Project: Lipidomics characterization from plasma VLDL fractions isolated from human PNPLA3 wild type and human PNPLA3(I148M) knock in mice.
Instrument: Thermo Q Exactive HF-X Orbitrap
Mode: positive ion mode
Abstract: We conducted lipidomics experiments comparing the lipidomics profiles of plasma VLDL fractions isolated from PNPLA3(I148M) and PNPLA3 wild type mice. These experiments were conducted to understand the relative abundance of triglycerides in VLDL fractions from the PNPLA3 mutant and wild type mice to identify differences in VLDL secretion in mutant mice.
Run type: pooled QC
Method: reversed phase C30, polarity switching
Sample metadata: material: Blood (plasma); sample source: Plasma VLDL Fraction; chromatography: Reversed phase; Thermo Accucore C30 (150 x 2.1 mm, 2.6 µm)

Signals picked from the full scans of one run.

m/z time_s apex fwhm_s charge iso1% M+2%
702.650 1076 1.5e6 552 - - -
1273.358 1076 1.4e6 13 1 56 -
1243.360 1077 2.3e6 13 1 113 -
940.738 1088 1.2e6 11 1 71 27
1292.367 1094 3.3e6 10 1 86 57
1307.365 1094 4.8e6 11 - - -
1319.379 1094 2.1e6 12 - - -
1278.492 1095 1.1e6 8 1 66 53
1277.353 1095 2.0e8 11 1 110 82
1343.378 1095 9.9e6 13 1 75 56
1284.348 1095 5.3e6 11 1 37 -
1347.377 1095 1.7e6 12 - - -
1278.528 1095 1.4e6 11 - - -
985.878 1095 1.2e6 164 - - -
1276.528 1095 1.2e6 10 - - -
1305.365 1096 8.7e6 11 1 79 -
1308.366 1096 3.0e6 11 - - -
1360.392 1096 1.5e6 13 1 66 -
1276.175 1096 1.2e6 11 1 125 -
1341.378 1096 7.7e6 12 1 114 -
1355.394 1096 3.7e6 12 1 125 -
1317.378 1096 1.5e6 12 - - -
1303.362 1097 5.6e6 11 - - -
1290.367 1097 2.4e6 11 1 114 -
1320.379 1097 1.8e6 12 1 66 43
1279.174 1097 1.2e6 11 1 65 -
1282.348 1097 2.9e7 11 1 44 -
1346.377 1097 3.0e6 12 - - -
1309.366 1097 1.4e6 11 - - -
1277.494 1097 1.1e6 11 - - -
1276.352 1097 1.6e8 11 - - -
1318.380 1097 2.2e6 12 - - -
1277.529 1097 1.5e6 11 - - -
1304.365 1098 7.8e6 11 - - -
966.753 1105 3.5e6 10 1 70 29
916.738 1105 1.4e6 13 1 70 -
797.686 1105 1.4e6 52 1 58 -
1393.399 1114 1.4e6 12 - - -
1381.385 1114 3.7e6 10 1 58 -
1364.386 1115 1.7e6 9 1 132 -
